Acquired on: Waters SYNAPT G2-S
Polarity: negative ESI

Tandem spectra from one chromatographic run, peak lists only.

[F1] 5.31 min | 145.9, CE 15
123.0;100

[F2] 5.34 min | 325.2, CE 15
102.9;5, 102.9;6, 119.0;1, 119.1;4, 124.8;3, 128.5;1, 133.1;4, 137.3;1, 139.5;2, 151.9;1, 158.9;2, 167.9;2, 170.0;7, 183.0;73, 184.0;7, 184.0;6, 198.0;2, 199.0;3, 207.9;2, 218.8;1, 225.1;2, 234.8;2, 236.7;1, 238.9;2, 239.1;3, 240.1;1, 243.8;2, 252.9;2, 254.1;2, 259.9;2, 261.2;2, 264.8;2, 272.8;1, 281.8;2, 293.2;3, 325.2;100

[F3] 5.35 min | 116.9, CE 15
80.4;30, 99.9;100, 100.9;20, 101.9;19, 116.9;18, 116.9;47

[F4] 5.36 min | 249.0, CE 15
61.5;100, 61.5;25, 61.6;92, 61.7;28, 61.8;18, 113.0;45, 121.3;19, 123.0;62, 135.9;14, 166.9;13, 180.9;19, 182.9;36, 193.9;64, 233.8;13, 236.9;19

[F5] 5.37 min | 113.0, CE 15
99.9;100, 99.9;18, 100.1;29

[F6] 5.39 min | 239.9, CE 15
51.6;26, 51.9;11, 58.2;13, 58.8;15, 63.0;11, 84.0;20, 87.0;15, 87.0;11, 91.6;11, 93.8;12, 116.5;16, 118.4;12, 124.7;17, 127.4;18, 130.9;9, 132.9;100, 134.6;20, 134.9;15, 136.4;17, 147.9;14, 148.9;36, 149.8;25, 150.9;66, 151.9;17, 152.9;15, 158.9;15, 162.9;52, 163.9;13, 165.7;16, 175.0;18, 188.1;12, 193.5;19, 209.7;12, 219.2;19, 221.3;12, 221.9;11

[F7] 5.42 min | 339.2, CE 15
79.7;6, 85.1;3, 92.9;2, 104.0;3, 119.1;11, 129.9;3, 133.1;2, 143.9;2, 153.0;2, 156.0;3, 165.1;3, 170.0;1, 175.8;4, 183.0;59, 184.0;2, 184.0;4, 185.0;3, 185.0;3, 197.0;3, 206.9;1, 226.5;1, 226.9;1, 227.9;2, 234.9;2, 239.1;2, 239.1;4, 245.9;2, 247.8;2, 252.9;2, 255.1;3, 268.1;2, 276.9;2, 293.0;3, 311.3;3, 321.9;3, 339.2;100

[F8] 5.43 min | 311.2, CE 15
80.0;3, 87.0;3, 95.0;8, 119.0;11, 131.0;6, 134.8;2, 141.0;3, 147.0;3, 148.9;2, 156.9;8, 159.0;2, 168.9;3, 174.4;4, 175.0;9, 183.0;90, 183.4;4, 184.0;2, 184.3;6, 185.0;3, 185.0;3, 197.0;3, 197.0;9, 197.2;3, 200.9;2, 204.9;2, 211.0;2, 211.6;3, 221.2;3, 225.1;4, 229.1;3, 247.2;4, 247.8;2, 248.8;3, 285.8;2, 311.2;100, 311.3;4

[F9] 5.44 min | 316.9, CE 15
63.7;49, 113.0;100, 116.9;8, 116.9;38, 123.4;19, 128.1;61, 131.1;22, 139.2;22, 141.9;19, 157.9;13, 208.9;69, 209.9;51, 209.9;8, 210.9;17, 211.8;25, 226.0;12, 226.9;16, 227.9;13, 228.1;68, 228.9;13, 229.9;26, 237.8;15, 240.0;27, 253.0;18, 272.9;22, 279.1;19, 280.8;21, 301.8;16

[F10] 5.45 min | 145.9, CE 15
96.1;65, 129.9;100

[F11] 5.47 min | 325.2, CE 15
54.8;2, 58.6;5, 58.6;3, 58.8;4, 58.8;3, 59.0;2, 59.0;2, 67.2;2, 69.0;3, 75.9;3, 76.8;3, 82.8;2, 86.1;3, 106.6;2, 119.0;5, 125.8;4, 130.9;3, 138.1;5, 167.9;2, 170.0;5, 183.0;52, 184.0;5, 195.7;4, 197.0;4, 198.0;3, 228.3;3, 230.9;3, 235.8;3, 244.4;2, 246.1;4, 260.8;3, 281.8;2, 293.9;2, 304.0;3, 325.2;100, 325.2;2

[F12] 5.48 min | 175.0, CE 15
51.4;97, 87.0;100, 99.8;30, 102.9;23, 103.0;86, 131.0;66

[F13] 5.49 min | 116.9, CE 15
99.9;94, 103.2;16, 116.9;100

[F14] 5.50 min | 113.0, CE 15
62.4;24, 99.9;100

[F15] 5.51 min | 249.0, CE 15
159.9;79, 180.9;48, 184.9;85, 196.0;100, 206.9;94, 223.1;76

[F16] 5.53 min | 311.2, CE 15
52.1;3, 55.2;9, 55.3;5, 57.5;3, 69.5;5, 75.9;4, 80.3;6, 87.0;6, 91.4;3, 105.8;3, 111.9;4, 119.0;9, 121.5;3, 122.3;3, 126.6;5, 131.0;5, 134.5;3, 140.0;7, 140.0;3, 157.9;3, 159.9;9, 160.2;3, 164.9;3, 166.8;6, 172.9;4, 175.0;9, 183.0;73, 184.0;8, 185.0;3, 197.0;10, 197.4;5, 214.4;4, 247.2;3, 267.1;3, 311.2;100, 311.3;5

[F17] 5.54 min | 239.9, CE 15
64.0;7, 77.0;14, 78.9;10, 87.0;7, 103.2;4, 119.0;9, 131.0;15, 132.9;76, 147.9;2, 147.9;9, 148.1;5, 148.9;12, 148.9;7, 149.2;8, 149.9;5, 149.9;13, 150.9;100, 151.2;5, 151.9;5, 151.9;7, 162.9;8, 166.0;5, 170.7;4, 176.0;7, 176.9;11, 178.0;14, 194.9;9, 194.9;8, 203.8;8, 207.9;18, 221.9;6, 222.9;37, 225.9;11

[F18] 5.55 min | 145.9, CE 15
99.9;100, 100.9;54, 137.0;78

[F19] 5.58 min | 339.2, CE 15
77.0;2, 89.7;3, 119.1;3, 125.0;3, 129.9;5, 138.9;2, 145.0;2, 160.0;1, 160.0;2, 168.9;3, 170.0;4, 178.9;3, 183.0;52, 183.1;2, 184.0;5, 185.0;1, 196.9;2, 197.0;2, 198.0;2, 203.9;2, 206.9;2, 209.6;1, 224.1;2, 226.1;4, 248.6;2, 273.1;1, 276.2;1, 284.4;3, 287.8;2, 288.0;2, 289.5;1, 294.4;1, 302.7;2, 304.8;1, 306.5;1, 339.2;100

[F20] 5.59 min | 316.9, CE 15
79.9;17, 91.1;56, 102.0;43, 113.0;80, 138.9;22, 146.9;24, 156.5;16, 157.9;21, 167.0;39, 175.0;47, 180.9;22, 183.0;30, 193.9;23, 208.9;21, 209.9;28, 209.9;80, 226.0;54, 226.9;85, 227.9;47, 228.9;100, 229.9;19, 229.9;47, 241.0;23, 269.1;21, 273.9;17, 278.8;38, 280.8;30, 280.8;17

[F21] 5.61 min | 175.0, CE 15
51.4;48, 55.7;23, 58.6;34, 60.0;71, 61.0;55, 63.2;22, 69.2;21, 69.4;22, 73.8;100, 85.9;19, 87.0;15, 89.1;36, 101.4;23, 103.0;19, 107.8;14, 123.0;36, 131.0;49, 133.9;56, 135.0;22, 137.3;19, 139.6;45, 147.0;28, 155.5;37, 156.7;27, 159.9;34, 163.1;30, 167.0;81, 167.6;17

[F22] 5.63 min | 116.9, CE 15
99.9;100, 100.7;14, 100.9;8, 100.9;25, 116.9;34

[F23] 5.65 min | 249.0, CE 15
113.0;53, 161.0;50, 168.9;100, 180.9;62, 192.3;44, 208.1;72, 228.4;72

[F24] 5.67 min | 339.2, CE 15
51.7;3, 61.0;2, 61.3;2, 62.4;3, 78.4;4, 80.0;2, 85.9;2, 96.8;6, 100.7;3, 102.9;2, 104.0;3, 128.0;3, 136.3;2, 149.7;3, 168.1;3, 168.3;10, 169.9;3, 170.9;2, 183.0;56, 189.4;2, 191.1;3, 195.0;3, 197.0;2, 206.9;7, 209.7;2, 218.8;5, 229.9;3, 245.9;2, 260.7;4, 284.1;2, 286.8;2, 301.8;4, 306.7;8, 329.0;4, 335.8;5, 339.2;100

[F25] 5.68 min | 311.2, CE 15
53.7;2, 80.0;2, 86.1;4, 103.0;2, 116.9;2, 119.0;2, 119.0;3, 119.1;1, 131.0;3, 131.0;9, 131.1;3, 147.0;5, 150.9;4, 152.9;2, 153.9;2, 165.5;2, 167.1;2, 170.0;2, 175.0;4, 176.0;3, 183.0;72, 183.3;2, 184.0;2, 184.0;13, 185.0;2, 185.0;2, 191.4;1, 197.0;5, 200.9;2, 206.8;3, 211.0;4, 232.8;2, 246.1;2, 283.9;2, 311.2;100, 311.4;2

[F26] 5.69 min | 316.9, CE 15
79.0;15, 99.9;21, 113.0;100, 114.0;27, 116.9;18, 131.3;21, 136.9;14, 176.9;17, 192.9;27, 202.9;27, 208.9;70, 209.9;27, 210.9;19, 212.9;14, 226.9;26, 228.9;85, 244.9;21, 264.8;32

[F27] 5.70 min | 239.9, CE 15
95.1;4, 101.9;6, 131.0;7, 132.9;75, 133.9;10, 147.0;6, 147.9;19, 148.9;43, 149.9;9, 150.9;28, 150.9;100, 151.9;13, 152.9;6, 156.9;10, 162.9;13, 170.1;4, 180.2;7, 194.9;8, 201.0;7, 205.9;11, 207.9;5, 221.9;4, 221.9;5, 222.9;4, 224.9;5, 233.2;21

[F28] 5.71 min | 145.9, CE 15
78.7;100

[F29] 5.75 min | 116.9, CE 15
52.9;18, 57.0;5, 57.2;9, 57.4;20, 58.0;6, 58.9;32, 64.0;6, 64.2;14, 65.0;9, 66.6;7, 69.7;7, 70.4;19, 72.3;8, 73.8;36, 83.7;100, 83.9;48, 85.0;10, 87.1;11, 88.6;8, 90.6;10, 92.7;11, 99.9;49, 99.9;14, 100.9;5, 105.3;7, 108.7;11, 112.2;6, 116.9;15

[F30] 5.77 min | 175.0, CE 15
97.0;48, 103.0;61, 108.5;43, 119.0;100, 120.0;64, 131.0;41, 147.0;43, 157.7;34, 175.0;96

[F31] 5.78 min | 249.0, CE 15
113.0;45, 116.9;70, 136.9;45, 145.0;58, 177.5;79, 181.0;55, 184.9;61, 184.9;82, 185.9;67, 194.1;100, 196.1;73, 203.5;58, 204.0;58

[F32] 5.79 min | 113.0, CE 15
97.9;39, 99.9;100, 100.1;87

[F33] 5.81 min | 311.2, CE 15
52.8;4, 55.2;8, 60.2;10, 80.0;4, 96.9;6, 102.2;4, 107.2;5, 108.1;4, 110.9;4, 113.4;5, 119.0;22, 119.9;5, 131.0;5, 154.1;4, 160.9;5, 162.5;5, 173.6;4, 180.6;7, 183.0;74, 183.3;5, 190.3;5, 194.7;6, 197.0;10, 203.9;7, 213.8;4, 226.7;4, 240.2;6, 247.8;6, 260.8;6, 265.3;4, 267.1;4, 276.2;5, 284.8;5, 302.2;4, 308.8;5, 311.2;100

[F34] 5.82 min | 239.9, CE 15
77.1;21, 77.2;19, 103.0;10, 131.0;11, 131.9;29, 132.9;72, 133.9;17, 147.0;20, 147.9;30, 147.9;10, 148.9;85, 149.9;10, 149.9;12, 150.9;74, 150.9;100, 152.9;11, 153.9;37, 161.9;39, 162.9;10, 164.9;16, 175.0;18, 195.9;13, 195.9;27, 207.2;21, 207.9;19, 221.9;9, 222.9;24, 224.9;15, 233.2;18

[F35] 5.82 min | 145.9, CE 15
109.6;42, 109.8;100, 110.1;53, 110.4;30

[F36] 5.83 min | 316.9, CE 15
113.0;47, 116.9;61, 136.9;17, 155.0;36, 168.9;17, 175.0;16, 200.9;19, 208.9;21, 209.1;33, 209.9;36, 210.9;33, 226.0;19, 226.9;41, 226.9;11, 227.9;52, 228.9;100, 228.9;50, 229.0;23, 229.9;21, 248.1;50, 266.8;29, 272.9;21, 274.9;24, 279.8;24, 282.8;22, 291.1;30

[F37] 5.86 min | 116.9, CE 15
50.1;31, 52.1;20, 54.0;24, 57.7;27, 58.8;30, 59.9;28, 64.2;40, 67.7;33, 68.9;16, 69.2;35, 73.6;35, 73.9;13, 75.0;17, 77.8;65, 82.1;13, 85.0;16, 89.2;28, 92.6;23, 95.6;42, 96.1;20, 96.2;34, 96.6;28, 97.1;49, 99.9;29, 99.9;46, 100.9;29, 101.9;15, 104.0;59, 105.1;46, 108.6;34, 112.0;27, 112.7;37, 114.1;19, 116.9;100, 116.9;34, 117.0;34

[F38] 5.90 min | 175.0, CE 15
60.3;30, 70.3;20, 74.0;30, 87.0;33, 87.0;100, 94.0;25, 103.0;71, 119.0;45, 131.0;63, 135.0;61, 147.0;48, 159.9;38

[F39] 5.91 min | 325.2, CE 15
59.0;2, 67.4;2, 103.1;2, 119.1;2, 120.1;2, 120.9;1, 146.9;2, 147.0;1, 149.2;3, 149.9;2, 170.0;3, 170.0;6, 170.9;1, 183.0;69, 183.1;1, 184.0;5, 184.0;8, 184.9;1, 185.0;1, 185.0;3, 185.0;5, 186.0;3, 189.1;1, 196.0;2, 197.0;9, 198.0;2, 199.0;2, 246.8;2, 258.8;1, 261.2;1, 262.8;1, 276.2;3, 281.1;3, 316.8;1, 323.7;1, 325.2;100

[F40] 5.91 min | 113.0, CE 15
99.9;100
